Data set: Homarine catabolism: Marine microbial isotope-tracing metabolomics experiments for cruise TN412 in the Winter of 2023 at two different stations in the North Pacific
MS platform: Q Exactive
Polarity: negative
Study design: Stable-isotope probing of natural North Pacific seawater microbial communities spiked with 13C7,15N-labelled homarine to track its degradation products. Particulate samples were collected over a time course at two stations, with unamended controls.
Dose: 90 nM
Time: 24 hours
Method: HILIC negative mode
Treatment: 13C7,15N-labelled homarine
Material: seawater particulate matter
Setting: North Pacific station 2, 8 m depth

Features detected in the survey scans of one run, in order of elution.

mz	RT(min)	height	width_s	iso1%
214.081	18.42	1.3e5	11	-
61.036	18.44	7.7e4	56	-
220.083	18.45	4.3e4	22	-
121.040	18.47	3.2e5	52	-
117.020	18.47	1.1e5	16	-
143.035	18.47	7.5e4	25	-
168.041	18.47	6.4e4	27	-
137.071	18.47	5.9e4	11	-
218.104	18.47	4.1e4	8	-
71.013	18.47	4.1e4	11	-
272.924	18.48	6.5e4	31	-
229.084	18.50	5.3e4	45	-
167.057	18.50	4.6e4	10	-
123.067	18.50	4.2e4	6	-
85.040	18.51	7.5e4	9	-
243.100	18.51	6.3e4	33	-
125.071	18.51	5.6e4	6	-
136.014	18.51	4.9e4	28	-
215.093	18.51	4.5e4	58	-
158.054	18.51	4.3e4	6	-
85.003	18.51	4.3e4	15	-
176.046	18.53	9.7e4	26	-
131.043	18.53	6.5e4	56	-
128.034	18.53	6.2e4	47	-
232.084	18.53	5.1e4	39	-
141.030	18.53	4.7e4	5	-
263.912	18.54	4.9e4	13	-
122.024	18.54	4.2e4	7	-
192.972	18.56	1.0e5	175	-
61.028	18.56	4.8e4	8	-
240.089	18.56	4.8e4	7	-
61.002	18.57	1.2e5	7	-
214.933	18.57	6.3e4	66	-
230.967	18.59	5.6e4	14	-
61.005	18.61	6.0e4	7	-
115.050	18.67	6.3e4	9	-
189.041	18.67	5.8e4	12	-
132.039	18.67	5.4e4	15	-
222.930	18.67	5.0e4	15	-
181.072	18.67	4.3e4	29	-
126.019	18.67	4.1e4	7	-
214.080	18.68	1.3e5	26	-
103.029	18.70	4.5e4	18	-
230.105	18.71	6.2e4	88	-
146.046	18.71	5.4e4	11	-
112.984	18.71	4.9e4	6	-
218.105	18.71	4.7e4	11	-
219.088	18.73	5.8e4	60	-
123.038	18.73	4.5e4	44	-
224.094	18.74	5.3e4	14	-
230.068	18.74	5.1e4	7	-
125.071	18.74	4.5e4	24	-
69.016	18.74	4.5e4	6	-
122.024	18.74	4.2e4	7	-
241.084	18.78	5.1e4	19	-
115.050	18.79	4.9e4	43	-
168.077	18.79	4.9e4	20	-
153.030	18.79	4.6e4	16	-
171.138	18.79	4.5e4	8	-
93.019	18.79	4.4e4	33	-
207.953	18.81	4.9e4	48	-
61.036	18.82	7.5e4	52	-
182.056	18.82	6.4e4	48	-
170.046	18.82	5.6e4	71	-
239.105	18.82	5.4e4	9	-
118.004	18.82	4.6e4	7	-
188.954	18.82	4.0e4	18	-
123.030	18.84	6.6e4	14	-
172.070	18.85	4.4e4	21	-
98.966	18.85	4.4e4	20	-
112.050	18.90	5.4e4	22	-
242.105	18.90	4.5e4	23	-
64.005	18.90	4.2e4	8	-
124.059	18.91	6.0e4	21	-
241.084	18.91	5.6e4	36	-
141.066	18.91	5.3e4	39	-
141.030	18.91	5.2e4	5	-
174.974	18.91	4.1e4	14	-
164.057	18.91	4.0e4	9	-
255.100	18.93	6.7e4	46	-
218.068	18.93	5.3e4	34	-
94.963	18.93	5.3e4	61	-
238.949	18.93	5.1e4	13	-
182.047	18.93	4.8e4	42	-
102.055	18.93	4.3e4	9	-
89.023	18.93	4.3e4	9	-
192.088	18.93	4.3e4	9	-
92.013	18.93	4.1e4	19	-
61.017	18.95	4.3e5	12	-
210.059	18.95	9.2e4	8	-
185.046	18.95	6.6e4	8	-
108.044	18.95	5.6e4	118	-
229.084	18.95	5.4e4	7	-
168.041	18.95	5.3e4	7	-
217.073	18.95	5.1e4	29	-
192.077	18.95	5.0e4	32	-
131.060	18.95	4.8e4	16	-
146.046	18.95	4.6e4	10	-
114.933	18.95	4.5e4	59	-
153.066	18.95	4.4e4	26	-
106.016	18.95	4.3e4	14	-
116.034	18.96	5.5e4	43	-
84.044	18.98	7.5e4	44	-
188.093	18.99	6.6e4	72	-
119.048	18.99	5.2e4	28	-
99.055	18.99	4.5e4	63	-
206.068	18.99	4.5e4	8	-
214.081	19.04	1.2e5	29	-
78.958	19.05	2.1e5	12	-
93.028	19.05	5.5e4	44	-
75.993	19.07	4.0e5	237	-
78.918	19.07	4.2e4	10	-
138.931	19.08	1.8e5	11	-
260.861	19.08	1.0e5	7	-
260.874	19.08	5.5e4	13	-
61.037	19.08	5.1e4	10	-
300.853	19.10	6.2e4	11	-
107.037	19.12	1.1e5	40	-
121.059	19.12	7.9e4	6	-
185.046	19.12	6.6e4	6	-
226.073	19.12	5.8e4	19	-
211.073	19.12	5.7e4	36	-
132.039	19.12	5.2e4	34	-
172.070	19.12	5.1e4	24	-
137.054	19.13	6.2e4	59	-
146.046	19.15	4.5e4	5	-
95.979	19.16	5.3e4	44	-
93.033	19.18	2.5e5	36	-
249.970	19.18	5.0e4	23	-
137.071	19.18	4.6e4	17	-
218.104	19.18	4.0e4	28	-
158.035	19.19	8.0e4	26	-
230.104	19.19	7.3e4	9	-
141.030	19.19	5.7e4	24	-
135.038	19.19	5.1e4	55	-
80.011	19.19	4.4e4	6	-
146.054	19.21	9.1e4	10	-
155.035	19.21	8.4e4	25	-
190.062	19.21	6.3e4	24	-
243.100	19.21	6.2e4	40	-
203.057	19.21	5.8e4	50	-
164.065	19.21	5.6e4	38	-
144.019	19.21	5.2e4	28	-
230.068	19.21	5.2e4	13	-
96.044	19.21	5.0e4	41	-
240.089	19.21	4.9e4	15	-
136.014	19.21	4.8e4	40	-
168.077	19.21	4.6e4	24	-
129.045	19.21	4.3e4	25	-
214.081	19.22	1.2e5	56	-
167.057	19.22	4.6e4	31	-
153.066	19.24	4.7e4	12	-
220.083	19.24	4.5e4	23	-
61.017	19.25	3.0e5	7	-
85.028	19.27	6.4e4	75	-
199.073	19.27	5.9e4	87	-
217.073	19.27	5.6e4	24	-
135.030	19.29	1.3e5	46	-
218.068	19.29	5.5e4	22	-
93.019	19.29	5.0e4	45	-
123.067	19.29	4.5e4	19	-
157.011	19.29	4.0e4	11	-
149.962	19.30	5.7e4	63	-
188.954	19.30	5.5e4	31	-
92.013	19.32	5.3e4	11	-
80.000	19.32	5.2e4	18	-
178.073	19.32	5.2e4	21	-
146.046	19.32	5.2e4	10	-
109.003	19.32	4.9e4	27	-
262.912	19.32	4.9e4	7	-
108.032	19.32	4.2e4	45	-
120.019	19.33	1.8e5	48	-
96.008	19.33	1.6e5	83	-
117.045	19.33	8.3e4	16	-
127.014	19.33	4.8e4	28	-
128.034	19.33	4.8e4	31	-
97.003	19.35	7.4e4	47	-
98.966	19.35	6.6e4	29	-
207.953	19.35	4.7e4	54	-
151.070	19.35	4.6e4	12	-
119.043	19.35	4.3e4	11	-
239.105	19.35	4.3e4	32	-
66.017	19.36	6.0e4	38	-
124.014	19.36	5.2e4	23	-
112.998	19.36	4.8e4	47	-
61.998	19.38	1.3e5	318	-
108.027	19.38	4.9e4	16	-
91.021	19.41	2.0e5	93	-
138.019	19.41	6.2e4	46	-
61.027	19.42	8.3e4	76	-
78.918	19.42	5.1e4	30	-
171.138	19.42	4.4e4	7	-
80.024	19.44	4.9e4	7	-
114.933	19.47	4.2e4	19	-
61.017	19.49	3.7e5	6	-
173.104	19.49	9.3e4	22	-
121.028	19.50	1.1e5	35	-
88.003	19.50	6.3e4	13	-
214.081	19.53	1.3e5	6	-
61.002	19.55	2.1e5	5	-
141.030	19.55	4.7e4	7	-
214.933	19.55	4.1e4	9	-
89.023	19.56	6.2e4	5	-
61.037	19.56	5.8e4	18	-
215.009	19.56	4.7e4	14	-
140.965	19.58	1.8e5	127	-
121.028	19.58	1.0e5	40	-
207.088	19.58	5.8e4	74	-
102.055	19.58	4.2e4	17	-
108.032	19.58	4.0e4	6	-
238.948	19.59	5.4e4	11	-
255.233	19.61	2.1e5	4	-
156.040	19.61	4.8e4	19	-
242.104	19.64	4.1e4	8	-
61.001	19.66	4.2e5	78	-
118.004	19.66	6.8e4	51	-
180.957	19.66	6.4e4	42	-
144.019	19.66	5.7e4	18	-
188.082	19.66	5.4e4	6	-
61.027	19.67	8.1e4	46	-
241.084	19.67	4.3e4	9	-
237.089	19.67	4.2e4	8	-
153.030	19.70	4.4e4	17	-
98.966	19.73	5.3e4	15	-
226.073	19.73	4.8e4	6	-
157.011	19.73	4.6e4	8	-
123.067	19.73	4.2e4	23	-
61.036	19.75	6.0e4	7	-
206.068	19.76	4.7e4	35	-
263.912	19.76	4.5e4	9	-
212.018	19.78	4.1e4	37	-
123.038	19.80	5.7e4	42	-
178.915	19.80	5.6e4	14	-
149.082	19.80	4.9e4	22	-
61.004	19.80	4.6e4	19	-
132.039	19.80	4.1e4	19	-
89.023	19.81	4.8e4	16	-
122.054	19.81	4.3e4	17	-
238.949	19.84	4.9e4	23	-
181.072	19.86	4.4e4	8	-
95.979	19.89	5.1e4	46	-
102.055	19.90	4.9e4	19	-
261.913	19.90	4.5e4	5	-
155.045	19.92	5.8e4	81	-
188.954	19.92	4.8e4	26	-
153.066	19.92	4.6e4	30	-
256.947	19.93	8.1e4	35	-
94.040	19.95	9.5e4	15	-
164.057	19.95	4.5e4	10	-
242.105	19.95	4.4e4	7	-
61.017	19.97	3.7e5	8	-
148.062	19.97	8.1e4	12	-
146.046	19.97	7.1e4	58	-
172.070	19.97	4.7e4	25	-
199.073	19.97	4.6e4	7	-
116.927	20.00	4.2e5	25	-
220.083	20.00	4.8e4	20	-
124.039	20.00	4.5e4	12	-
86.024	20.04	4.3e5	106	-
96.032	20.04	6.5e4	13	-
132.039	20.04	5.8e4	33	-
192.077	20.04	5.6e4	11	-
80.024	20.04	5.4e4	29	-
124.014	20.04	5.1e4	32	-
215.068	20.04	4.5e4	20	-
106.016	20.04	4.4e4	10	-
212.132	20.04	4.4e4	33	-
211.912	20.04	4.3e4	9	-
107.037	20.06	8.5e4	11	-
211.073	20.06	5.8e4	61	-
182.047	20.06	4.0e4	25	-
249.970	20.07	4.6e4	28	-
61.001	20.09	3.7e5	15	-
111.936	20.09	4.5e4	24	-
185.046	20.10	5.6e4	58	-
129.045	20.10	4.8e4	13	-
103.029	20.10	4.1e4	7	-
214.080	20.12	1.1e5	17	-
272.924	20.12	5.5e4	51	-
155.045	20.14	5.8e4	23	-
201.089	20.14	4.2e4	22	-
114.018	20.15	1.3e5	15	-
61.036	20.15	6.5e4	27	-
122.054	20.15	4.6e4	32	-
263.912	20.15	4.0e4	9	-
184.937	20.17	6.1e4	40	-
89.023	20.17	6.0e4	7	-
214.081	20.18	1.1e5	29	-
189.041	20.20	5.2e4	22	-
61.037	20.20	4.9e4	13	-
144.019	20.20	4.8e4	31	-
108.032	20.20	4.6e4	15	-
192.077	20.20	4.5e4	6	-
246.100	20.20	4.4e4	9	-
152.082	20.20	4.1e4	18	-
112.039	20.21	1.0e5	24	-
125.054	20.21	4.2e4	8	-
121.028	20.24	7.8e4	6	-
61.002	20.27	1.8e5	8	-
61.005	20.29	4.9e4	7	-
71.013	20.31	5.9e4	20	-
237.089	20.31	4.8e4	16	-
181.072	20.31	4.5e4	16	-
215.093	20.34	6.0e4	39	-
188.954	20.34	5.3e4	19	-
145.040	20.34	4.9e4	9	-
110.037	20.34	4.5e4	8	-
61.017	20.35	2.7e5	11	-
153.030	20.35	6.2e4	30	-
219.088	20.35	6.1e4	15	-
194.056	20.35	4.2e4	11	-
61.017	20.37	2.0e5	8	-
79.029	20.37	1.5e5	43	-
211.912	20.37	5.8e4	13	-
61.017	20.38	4.2e5	10	-
135.067	20.38	1.1e5	22	-
132.019	20.38	1.1e5	19	-
85.040	20.38	8.9e4	21	-
172.051	20.38	8.6e4	38	-
137.071	20.38	5.3e4	49	-
172.070	20.38	5.3e4	32	-
112.984	20.38	5.0e4	7	-
156.041	20.38	4.9e4	31	-
214.933	20.38	4.6e4	28	-
167.045	20.38	4.1e4	17	-
89.013	20.40	3.1e5	37	-
137.046	20.40	1.3e5	20	-
115.029	20.40	1.1e5	19	-
226.073	20.40	5.8e4	8	-
123.067	20.40	5.5e4	42	-
91.012	20.40	4.4e4	7	-
160.070	20.40	4.4e4	11	-
257.116	20.40	4.0e4	12	-
149.082	20.41	5.6e4	26	-
100.998	20.41	4.7e4	11	-
234.099	20.41	4.6e4	14	-
112.003	20.41	4.0e4	8	-
61.036	20.46	6.5e4	10	-
135.982	20.46	5.4e4	10	-
144.043	20.46	5.1e4	8	-
131.060	20.46	4.9e4	19	-
93.019	20.46	4.8e4	24	-
174.974	20.48	6.0e4	7	-
176.065	20.51	4.8e4	19	-
129.055	20.51	4.1e4	6	-
117.020	20.52	1.9e5	8	-
141.020	20.52	5.9e4	22	-
119.048	20.52	5.6e4	89	-
160.070	20.52	4.5e4	5	-
242.105	20.54	6.2e4	31	-
192.077	20.54	5.8e4	17	-
149.082	20.55	4.7e4	7	-
102.018	20.55	4.5e4	32	-
111.055	20.57	3.8e5	123	-
125.035	20.57	3.3e5	9	-
140.046	20.57	2.2e5	9	-
100.039	20.57	1.5e5	38	-
132.019	20.57	1.1e5	7	-
115.014	20.57	9.4e4	5	-
66.017	20.57	8.8e4	24	-
162.078	20.57	8.3e4	10	-
215.009	20.57	8.3e4	5	-
124.014	20.57	6.9e4	28	-
244.084	20.57	6.7e4	15	-
218.104	20.57	6.5e4	9	-
164.065	20.57	6.5e4	19	-
112.050	20.57	6.2e4	66	-
164.057	20.57	6.1e4	16	-
153.030	20.57	6.0e4	38	-
112.003	20.57	5.7e4	7	-
96.032	20.57	5.4e4	18	-
139.062	20.57	5.3e4	48	-
163.051	20.57	5.2e4	31	-
189.041	20.57	4.8e4	39	-
172.062	20.58	2.2e5	39	-
146.035	20.58	2.2e5	77	-
133.059	20.58	1.3e5	8	-
156.056	20.58	1.3e5	9	-
159.030	20.58	1.1e5	8	-
200.057	20.58	9.5e4	25	-
196.062	20.58	9.5e4	43	-
191.093	20.58	9.2e4	11	-
118.004	20.58	6.9e4	15	-
207.088	20.58	6.8e4	43	-
69.016	20.58	6.6e4	88	-
96.019	20.58	6.5e4	100	-
153.066	20.58	6.1e4	31	-
186.067	20.58	5.3e4	19	-
108.032	20.58	5.1e4	22	-
88.039	20.58	4.4e4	8	-
107.037	20.60	1.2e5	24	-
88.003	20.60	4.9e4	7	-
152.082	20.60	4.7e4	7	-
121.028	20.63	1.3e5	16	-
61.001	20.65	3.0e5	12	-
214.081	20.65	1.5e5	17	-
126.019	20.66	5.4e4	30	-
131.043	20.66	5.0e4	55	-
61.037	20.68	4.5e4	8	-
215.009	20.74	5.3e4	18	-
